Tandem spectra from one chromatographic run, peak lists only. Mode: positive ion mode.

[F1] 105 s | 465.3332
465.3332 <100> 59.0620 <37> 235.1494 <8> 405.1588 <7> 301.1407 <4> 331.1480 <3> 448.1190 <2> 424.1454 <1> 405.0078 <1> 301.1542 <1> 209.1337 <1> 366.2863 <1> 165.0489 <1> 237.1595 <1> 119.0841 <1> 448.2064 <1> 447.1313 <1> 447.3253 <1> 421.1778 <1>

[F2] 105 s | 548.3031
548.3096 <100> 184.0729 <25> 489.2442 <8> 503.2386 <7> 489.2254 <5> 162.9548 <4> 414.1993 <4> 119.0844 <4> 461.2716 <3> 489.2805 <2> 294.1762 <2> 270.2827 <2> 513.3290 <2> 86.0968 <2> 488.2568 <1> 88.1122 <1> 133.0661 <1> 279.1215 <1> 249.1051 <1> 249.1129 <1> 135.0746 <1> 461.2534 <1> 435.1727 <1> 167.9821 <1> 293.1772 <1> 120.0958 <1> 104.1052 <1>

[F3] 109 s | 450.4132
450.4189 <100> 88.1131 <70> 433.2535 <15> 433.2098 <11> 59.0655 <7> 127.1140 <7> 415.2661 <6> 433.1622 <4> 307.1068 <4> 409.2086 <4> 390.1562 <4> 390.2343 <4> 408.2613 <4> 308.1493 <3> 91.0566 <3> 433.2890 <3> 405.2667 <3> 373.3067 <3> 349.1721 <3> 415.3344 <2> 433.3774 <2> 432.3416 <2> 233.1233 <2> 149.0164 <2> 141.1319 <2> 367.1974 <2> 329.1785 <2> 283.1567 <2> 279.1336 <2> 149.0262 <2> 265.1113 <2> 60.0694 <2> 135.1190 <2> 415.1287 <1> 149.1373 <1> 409.2486 <1>

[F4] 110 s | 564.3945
564.3926 <100> 547.2674 <12> 547.3604 <5> 413.2011 <5> 119.0832 <2> 184.0728 <2> 275.1165 <2> 133.0659 <1> 286.3121 <1> 505.3468 <1> 459.2149 <1> 279.1225 <1> 534.2572 <1> 157.1116 <1> 233.0870 <1> 235.1453 <1> 286.3338 <1>

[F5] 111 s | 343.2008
302.1431 <100> 139.0022 <26> 269.1397 <21> 157.0096 <20> 301.1360 <17> 207.0768 <14> 163.0751 <12> 282.2816 <11> 325.1950 <10> 325.1486 <9> 326.1910 <8> 129.0753 <8> 59.0639 <8> 183.0786 <8> 241.9827 <7> 325.1643 <6> 223.1042 <6> 284.1509 <6> 301.2380 <5> 91.0590 <4> 175.0453 <4> 165.0232 <4> 88.1148 <4> 231.1336 <4> 256.9405 <3> 219.1239 <3> 213.0697 <3> 213.0789 <3> 205.1029 <3> 166.0247 <3> 153.0246 <2> 301.1719 <2> 282.9768 <2> 111.0111 <2>

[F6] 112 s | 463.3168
463.3126 <100> 343.1928 <47> 59.0635 <15> 383.3122 <15> 301.1327 <12> 341.0132 <9> 343.2224 <8> 430.0867 <7> 344.1808 <6> 403.1361 <5> 381.1557 <5> 337.1848 <5> 446.1196 <4> 427.2559 <4> 342.0168 <3> 59.0800 <2> 403.2212 <2> 185.0929 <1>

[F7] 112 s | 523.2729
523.2658 <100> 59.0624 <13> 184.0728 <11> 505.3556 <5> 185.0761 <4> 104.1057 <1> 521.6958 <1> 505.3305 <1> 465.3938 <1> 521.7079 <1>

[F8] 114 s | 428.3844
428.3785 <100> 59.0633 <25> 271.1523 <14> 294.1803 <11> 309.2751 <11> 88.1137 <7> 411.1662 <6> 411.2987 <6> 411.3121 <4> 368.2085 <4> 183.1062 <3> 123.0748 <2> 177.1047 <2> 384.1999 <2> 309.2945 <2> 411.3313 <2> 165.0887 <1> 146.0207 <1> 144.1006 <1> 102.1334 <1>

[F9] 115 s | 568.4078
510.3527 <100> 184.0716 <11> 568.4066 <11> 492.3400 <6>

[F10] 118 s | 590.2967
532.3339 <100> 473.2627 <63> 510.4379 <20> 531.2696 <14> 291.2342 <8> 247.2047 <7> 573.4054 <6> 312.3413 <5> 427.3085 <5> 327.2921 <5> 88.1149 <4> 510.4142 <4> 312.2505 <4> 104.1091 <4> 59.0593 <4> 573.3865 <3> 451.3415 <3> 427.2983 <3> 532.2811 <2> 221.1366 <2> 119.0825 <2>

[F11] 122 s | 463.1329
281.0472 <100> 223.0608 <56> 207.0313 <43> 59.0623 <33> 355.0733 <32> 371.1028 <32> 297.0775 <28> 297.0908 <18> 341.0152 <16> 359.1816 <16> 430.0781 <15> 427.2436 <14> 293.1755 <13> 446.1083 <13> 445.1248 <12> 371.1360 <11> 403.1867 <11> 149.0426 <11> 430.0979 <11> 403.1993 <10> 301.1405 <10> 266.9907 <9> 446.1408 <9> 267.0045 <7> 401.2217 <7> 336.1582 <6> 425.1626 <5> 405.2761 <5> 380.2334 <5> 73.0501 <5> 265.0121 <4> 147.0633 <3> 88.1181 <2> 184.0758 <2>

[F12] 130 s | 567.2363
59.0648 <100> 419.1676 <28> 507.1900 <23> 447.1483 <15>

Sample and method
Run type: pooled QC
Method: positive mode QTOF lipidomics
Title: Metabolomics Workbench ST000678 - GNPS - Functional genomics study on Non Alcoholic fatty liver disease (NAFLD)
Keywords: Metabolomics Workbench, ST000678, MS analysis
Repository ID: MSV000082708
